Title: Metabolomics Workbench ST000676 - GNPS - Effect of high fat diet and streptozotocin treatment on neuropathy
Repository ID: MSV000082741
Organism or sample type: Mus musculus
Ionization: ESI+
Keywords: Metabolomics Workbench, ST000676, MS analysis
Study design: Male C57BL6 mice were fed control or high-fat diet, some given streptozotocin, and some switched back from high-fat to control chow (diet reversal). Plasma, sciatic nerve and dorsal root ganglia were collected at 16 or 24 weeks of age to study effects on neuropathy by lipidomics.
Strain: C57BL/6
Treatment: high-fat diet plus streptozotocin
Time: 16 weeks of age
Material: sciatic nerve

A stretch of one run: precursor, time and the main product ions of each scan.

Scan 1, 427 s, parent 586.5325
264.267 11
285.242 14
313.268 50
341.293 13
551.475 16
551.501 100
551.515 19
551.540 29
569.510 36
586.532 57

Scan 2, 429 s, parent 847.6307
184.073 6
659.585 2
660.606 11
661.603 10
662.607 33
760.585 8
760.639 2
788.618 3
789.612 11
847.627 100

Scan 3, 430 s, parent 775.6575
184.073 75
185.076 25
313.274 37
314.278 29
339.290 36
340.294 32
577.519 23
578.522 100
595.528 11
596.532 34

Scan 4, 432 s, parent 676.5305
279.266 2
285.240 23
313.273 12
364.264 4
392.290 18
408.250 2
436.286 2
535.514 9
578.500 1
676.522 100

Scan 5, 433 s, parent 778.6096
385.274 23
386.277 41
387.281 28
389.305 100
390.277 48
392.292 15
393.296 22
394.298 11
512.312 8
637.553 57

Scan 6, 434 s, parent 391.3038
149.023 100
167.034 12
279.159 7

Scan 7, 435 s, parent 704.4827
313.273 25
314.279 29
339.290 59
340.294 100
341.297 65
364.262 32
365.265 46
366.268 28
391.279 17
563.535 91

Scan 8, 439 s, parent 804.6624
184.073 13
388.261 22
390.277 4
415.318 8
417.334 63
540.345 4
663.570 22
746.602 100

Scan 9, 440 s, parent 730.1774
339.290 89
340.294 100
341.297 16
390.278 47
391.281 51
392.282 10
463.302 7
588.545 40
589.548 16
711.548 6

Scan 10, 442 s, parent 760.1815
125.001 4
184.073 100
264.270 4
579.580 6
741.635 26
742.644 3

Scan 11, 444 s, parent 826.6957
264.270 5
265.272 4
627.593 7
628.590 23
645.600 9
646.604 31
664.621 5
766.508 7
767.495 5
808.657 100

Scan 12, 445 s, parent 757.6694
264.268 17
265.271 11
559.562 11
576.569 9
577.574 40
595.583 6
739.628 100

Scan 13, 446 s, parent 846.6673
184.073 11
661.608 8
788.616 100
846.662 30

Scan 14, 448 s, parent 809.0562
262.253 4
264.269 27
282.279 3
610.593 17
628.604 51
629.604 5
646.614 7
790.658 100
791.661 12

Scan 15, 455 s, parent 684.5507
339.290 59
385.271 14
555.354 13
610.423 10
611.409 13
649.518 24
667.436 23
667.473 66
667.527 32
684.557 100

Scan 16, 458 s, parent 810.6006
184.073 2
605.552 2
612.609 1
627.532 7
629.601 1
630.617 15
648.629 22
751.530 10
792.666 8
810.604 100

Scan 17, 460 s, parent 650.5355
262.255 10
353.270 24
379.285 37
381.308 6
407.310 6
545.445 12
573.497 14
614.571 7
632.599 72
650.534 100

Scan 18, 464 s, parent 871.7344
184.073 14
685.625 3
686.619 27
788.617 8
808.666 10
813.685 100

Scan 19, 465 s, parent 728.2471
292.302 4
337.262 6
339.289 100
390.274 70
390.313 3
462.275 11
587.511 6
587.544 31
710.548 16

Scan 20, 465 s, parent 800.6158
252.268 4
264.268 16
356.352 3
590.587 12
602.587 47
604.603 8
620.597 66
638.609 8
782.650 100

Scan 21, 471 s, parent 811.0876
264.269 30
282.279 4
612.609 18
614.625 3
630.619 57
631.620 3
648.630 8
792.672 100
793.674 9

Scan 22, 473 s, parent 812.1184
264.269 24
265.272 16
613.612 20
615.626 4
630.619 11
631.622 59
632.628 4
649.633 8
793.675 100
794.679 12

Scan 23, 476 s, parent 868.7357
59.063 3
264.268 3
612.603 3
630.618 12
648.631 2
792.673 28
810.683 8
865.966 1
868.734 100

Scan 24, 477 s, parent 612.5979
264.268 4
313.274 55
339.290 59
577.520 100
595.527 10

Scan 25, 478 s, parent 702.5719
313.272 32
339.290 100
364.261 56
390.266 17
405.296 25
407.314 72
436.260 14
561.536 73
597.485 66
685.551 31

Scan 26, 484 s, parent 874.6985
184.073 8
689.644 49
816.650 100

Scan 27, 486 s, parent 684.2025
207.033 2
221.082 4
267.004 2
281.053 4
341.018 14
355.072 9
400.986 1
429.088 25
682.007 1
684.203 100

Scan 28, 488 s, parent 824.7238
264.269 14
278.285 5
626.624 13
644.633 44
662.644 7
683.597 11
806.687 100

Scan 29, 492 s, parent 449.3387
59.063 100
449.335 65

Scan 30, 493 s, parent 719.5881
59.063 6
184.073 13
578.519 10
604.518 3
604.560 13
702.508 3
719.587 100

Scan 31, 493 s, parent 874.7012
184.073 9
689.640 61
811.686 8
816.646 100
829.689 4

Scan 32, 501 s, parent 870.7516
59.063 3
184.073 3
264.269 3
614.622 4
632.633 14
650.647 2
794.687 34
812.698 10
867.963 1
870.746 100

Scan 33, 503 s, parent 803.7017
184.073 19
185.078 1
661.610 1
662.615 13
803.693 100

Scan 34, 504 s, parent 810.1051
184.074 34
390.276 64
392.292 41
419.353 72
419.372 32
421.362 70
630.604 100
669.625 83
791.672 29
792.661 98

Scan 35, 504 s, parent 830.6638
184.073 15
632.632 2
633.638 2
650.645 21
668.657 41
795.691 6
813.701 5
830.669 100

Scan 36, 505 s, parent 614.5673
264.267 50
313.275 29
327.285 4
341.304 30
579.531 100
597.556 6
614.572 25

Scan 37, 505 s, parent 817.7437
184.074 100
185.076 38
186.078 13
799.697 12
815.099 6

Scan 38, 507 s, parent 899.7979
184.074 10
632.633 10
714.650 12
794.687 23
812.697 16
839.656 4
839.685 8
839.710 4
841.713 100

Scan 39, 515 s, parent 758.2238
221.086 3
281.050 14
339.293 3
341.015 6
355.069 6
415.035 6
429.079 6
429.104 3
503.099 10
758.217 100

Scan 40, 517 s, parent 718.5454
184.074 6
282.278 33
308.296 3
313.276 4
339.289 30
547.461 4
577.517 26
603.533 29
700.519 3
718.553 100

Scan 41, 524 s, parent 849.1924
184.073 100
185.078 56
186.081 52
573.485 26
663.603 28
809.617 22
829.718 28
830.661 33
845.697 32
846.680 31

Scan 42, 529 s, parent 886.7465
184.073 3
571.473 3
573.489 10
589.483 11
597.492 4
599.505 9
615.499 6
851.714 40
869.726 4
886.739 100

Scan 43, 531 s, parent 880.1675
697.612 27
739.664 13
807.605 8
821.609 27
833.626 12
834.610 9
866.672 100
867.667 81
871.699 26
880.171 81

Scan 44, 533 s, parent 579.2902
301.141 100
579.293 19

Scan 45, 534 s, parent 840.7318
184.071 4
264.269 13
642.650 9
660.663 32
781.560 3
781.618 9
805.704 4
805.737 3
822.712 100

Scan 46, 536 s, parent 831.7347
689.644 17
690.646 100

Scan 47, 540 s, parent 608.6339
268.298 19
286.313 5
339.276 1
340.351 5
573.493 1
590.581 1
590.628 25
591.608 4
606.695 1
608.635 100

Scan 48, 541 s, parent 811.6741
184.074 10
550.488 3
552.492 2
578.520 1
600.509 1
631.621 8
649.609 2
793.679 11
793.715 3
811.672 100

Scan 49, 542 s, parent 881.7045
184.075 24
676.622 6
698.596 9
698.636 18
740.668 22
821.609 7
822.606 59
868.681 17
872.717 93
873.718 100

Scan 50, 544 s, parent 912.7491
599.503 19
613.482 8
615.502 20
617.511 6
715.667 8
853.598 24
877.727 9
895.722 8
895.764 4
912.757 100

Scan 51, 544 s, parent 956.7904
184.073 7
872.708 4
873.715 30
898.723 100
956.778 47

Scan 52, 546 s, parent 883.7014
184.073 8
711.628 6
835.620 12
872.714 100
873.718 4
883.700 30

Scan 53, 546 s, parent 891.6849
504.346 6
574.493 8
575.506 8
576.509 15
590.458 5
602.523 8
618.519 6
856.742 39
874.760 17
891.686 100

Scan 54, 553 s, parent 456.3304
163.012 4
321.210 100
322.215 34
339.211 4
407.321 22
408.325 6
426.318 4
439.257 4
439.397 5
456.330 50

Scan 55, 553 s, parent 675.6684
360.353 21
640.629 100
658.640 3
675.668 12

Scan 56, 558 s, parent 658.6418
360.351 16
640.630 100
658.646 10

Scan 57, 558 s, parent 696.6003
339.290 44
397.369 50
661.613 100
679.622 9

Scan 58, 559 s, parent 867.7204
549.488 44
550.490 91
552.510 24
575.502 40
576.505 100
577.516 43
578.521 97
808.595 32
832.750 77
850.757 75

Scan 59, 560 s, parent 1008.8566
137.072 11
313.278 19
551.514 10
828.787 8
921.743 15
948.618 8
972.832 6
990.793 24
990.829 91
1008.857 100

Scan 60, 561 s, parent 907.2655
221.083 2
281.050 2
341.017 2
342.017 1
355.069 6
356.068 4
429.088 8
430.088 7
871.761 4
907.254 100

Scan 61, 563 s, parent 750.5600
88.113 5
451.379 10
453.400 9
465.391 4
477.395 8
479.409 10
561.497 4
575.504 12
707.491 4
750.554 100

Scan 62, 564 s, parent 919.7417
601.518 11
602.522 22
603.530 6
604.538 12
618.518 2
619.528 3
620.527 4
884.776 32
902.787 13
919.745 100

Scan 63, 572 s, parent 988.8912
88.112 17
264.268 8
430.327 8
732.576 11
857.739 10
872.723 19
873.714 29
887.730 100
901.747 15
907.539 11

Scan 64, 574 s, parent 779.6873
59.063 5
221.046 2
222.051 1
474.337 3
551.488 1
552.514 3
577.515 1
744.622 12
762.640 4
779.680 100

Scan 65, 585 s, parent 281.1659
121.029 4
122.031 4
149.023 57
150.026 81
151.028 100
206.089 8
207.092 17
281.167 19

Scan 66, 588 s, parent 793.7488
493.424 20
494.428 32
519.438 17
520.444 30
521.456 55
522.460 100
547.472 28
548.475 65
575.501 17
576.507 42

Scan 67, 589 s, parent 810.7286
184.072 19
264.267 17
551.500 100
579.528 15
612.611 14
627.537 9
630.622 32
751.517 15
792.670 64
793.688 8

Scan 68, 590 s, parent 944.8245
597.486 92
599.502 71
603.533 31
617.512 17
619.527 20
645.539 54
647.503 93
649.521 79
886.733 17
927.748 100

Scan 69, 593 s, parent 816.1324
125.001 5
184.073 100
185.075 7
543.443 9
545.441 4
549.483 20
551.494 5
575.499 9
675.608 7
799.686 6

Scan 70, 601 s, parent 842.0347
60.082 5
125.002 5
184.072 100
585.484 4
599.489 12
687.626 13

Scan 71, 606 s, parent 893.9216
88.113 100
89.117 28
604.536 13
605.539 13
606.539 9
620.537 14
825.705 19
858.704 12
858.728 14
876.766 23

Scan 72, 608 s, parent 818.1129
184.073 100
185.076 16
521.457 10
545.454 7
551.523 13
573.489 15
603.535 14
633.566 28
782.644 7
800.809 7

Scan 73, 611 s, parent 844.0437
184.072 100
545.453 13
571.470 9
571.498 6
577.531 11
577.543 7
659.581 17
659.609 33
808.674 8
827.709 8

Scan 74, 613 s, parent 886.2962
184.073 28
564.506 17
581.833 34
587.499 77
589.519 100
599.503 22
601.520 76
613.885 19
869.759 39
886.295 62

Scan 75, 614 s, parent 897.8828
551.503 66
552.507 100
575.501 41
576.507 71
599.503 76
601.518 99
623.502 39
624.506 89
880.747 71
881.760 36

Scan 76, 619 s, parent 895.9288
88.112 100
89.117 29
551.507 77
598.485 31
599.503 23
623.501 64
712.636 21
836.625 43
878.743 23
881.765 30

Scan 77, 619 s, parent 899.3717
577.518 18
599.503 96
600.507 61
601.518 100
602.522 61
603.535 45
604.538 32
625.519 20
881.759 34
882.763 60

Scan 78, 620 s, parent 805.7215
523.472 30
549.484 87
551.502 38
551.525 9
577.515 34
690.641 6
690.671 4
805.728 100

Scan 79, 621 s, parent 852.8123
550.490 20
551.494 46
552.498 58
553.501 45
576.505 24
577.508 64
578.514 100
579.519 81
580.527 44
581.531 30

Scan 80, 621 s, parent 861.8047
562.494 63
563.500 44
564.506 82
574.492 30
575.501 40
576.505 77
587.506 46
588.504 100
602.522 32
604.541 32

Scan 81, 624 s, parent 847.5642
547.450 14
549.485 21
551.510 36
574.495 35
575.504 100
576.500 22
577.509 19
662.599 19
662.625 33
760.596 23

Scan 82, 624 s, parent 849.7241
549.490 16
550.493 26
551.505 34
552.508 54
575.504 69
576.508 100
577.519 13
578.524 26
604.540 7
832.750 5

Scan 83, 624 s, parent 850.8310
549.486 6
550.492 15
551.500 26
552.508 38
553.512 38
575.505 27
576.508 85
577.511 100
578.523 14
579.527 15

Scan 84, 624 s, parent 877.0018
575.504 50
576.508 89
577.511 100
578.522 79
579.525 79
601.521 41
602.523 88
603.526 94
605.543 30
859.769 50

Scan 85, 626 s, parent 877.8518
575.501 16
576.507 48
577.511 91
578.516 100
579.525 70
580.529 54
602.523 44
603.526 85
604.530 77
860.770 28

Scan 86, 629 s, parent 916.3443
602.520 4
610.874 3
611.878 42
612.885 38
613.891 14
615.533 2
616.537 5
617.543 3
618.555 4
916.341 100

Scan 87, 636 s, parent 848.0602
184.073 38
549.495 25
574.489 87
575.507 100
576.499 69
577.502 33
602.530 37
662.625 37
760.577 45
830.742 34

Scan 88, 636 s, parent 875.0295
184.073 5
573.490 3
575.504 100
577.518 75
601.519 84
603.532 21
689.645 10
857.763 13

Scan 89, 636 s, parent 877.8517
575.503 18
576.506 27
577.517 83
578.520 100
579.533 13
580.533 18
603.533 60
604.537 84
606.549 12
860.779 21

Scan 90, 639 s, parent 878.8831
576.508 33
577.516 65
578.522 96
579.526 100
580.538 24
581.542 25
603.535 28
604.539 82
605.542 89
861.783 12

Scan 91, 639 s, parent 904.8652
601.521 18
602.524 45
603.531 71
604.538 100
605.542 96
606.555 41
607.557 40
630.555 8
631.559 10
887.802 34

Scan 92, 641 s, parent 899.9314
184.074 5
578.525 8
599.505 36
600.508 76
601.516 54
602.524 100
603.534 11
604.539 11
626.520 4
882.759 52

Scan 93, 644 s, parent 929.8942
601.521 31
602.524 51
604.540 51
606.555 40
628.540 54
629.552 61
630.555 100
631.569 33
632.571 62
912.813 72

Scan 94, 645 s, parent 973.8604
74.097 4
88.113 100
89.116 10
603.529 9
872.712 52
907.783 7
970.737 9

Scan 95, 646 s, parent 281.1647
121.027 4
122.034 3
123.035 4
149.024 49
150.027 73
151.028 100
205.089 6
206.090 9
207.093 20
281.166 23

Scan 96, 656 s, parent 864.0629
563.538 54
564.542 100
576.506 5
577.518 10
578.523 18
589.554 32
590.560 70
603.531 4
604.539 7
846.798 21

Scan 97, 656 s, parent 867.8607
579.534 80
580.538 100

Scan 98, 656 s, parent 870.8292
184.073 34
573.488 61
575.506 23
580.538 40
581.538 77
582.543 100
583.546 60
597.484 15
599.504 29
853.734 28

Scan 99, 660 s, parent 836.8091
537.524 62
549.492 3
551.505 5
563.537 100
565.558 10
577.520 17
591.578 4
777.591 3
819.783 16
836.800 92

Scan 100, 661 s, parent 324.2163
113.056 7
149.024 46
193.140 4
205.085 27
205.099 6
279.153 25
279.168 19
307.180 10
307.274 8
324.216 100

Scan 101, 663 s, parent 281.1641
121.027 3
122.032 4
149.023 65
150.025 82
151.028 100
206.089 9
207.092 20
281.165 24

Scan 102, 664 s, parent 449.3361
59.062 55
449.336 100

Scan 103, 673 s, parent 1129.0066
573.493 6
575.505 10
577.523 11
599.508 5
603.523 2
829.717 5
831.744 3
855.744 40
1111.965 4
1129.012 100

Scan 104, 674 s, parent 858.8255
184.071 28
559.552 23
561.558 50
573.463 6
585.561 6
601.517 7
602.519 12
673.618 8
841.818 8
858.827 100

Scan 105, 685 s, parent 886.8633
184.072 27
561.562 7
587.503 26
587.574 76
589.518 27
589.592 100
601.521 28
869.739 5
869.773 7
869.829 18

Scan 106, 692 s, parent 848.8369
549.487 39
549.557 3
551.502 31
575.504 100
577.518 30
603.536 7

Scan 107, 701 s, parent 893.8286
710.616 1
811.614 1
828.665 1
834.617 1
835.646 1
835.685 1
858.717 1
876.716 1
893.828 100

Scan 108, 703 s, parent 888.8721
533.528 7
589.518 47
589.591 37
591.535 21
591.607 9
601.518 19
603.532 17
617.626 35
871.774 7
888.878 100

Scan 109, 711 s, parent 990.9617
577.518 7
605.550 90
633.583 8
661.614 8
689.644 100
691.659 80
717.677 10
905.756 11
908.778 9

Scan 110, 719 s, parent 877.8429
575.504 5
576.508 8
577.519 55
578.523 100
579.530 4
580.536 5
603.535 31
604.538 67
860.777 6
874.982 3

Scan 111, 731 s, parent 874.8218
184.073 3
575.504 100
576.507 3
577.520 69
601.520 83
603.535 21
689.645 31
857.754 17

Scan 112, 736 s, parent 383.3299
301.141 100
383.330 65
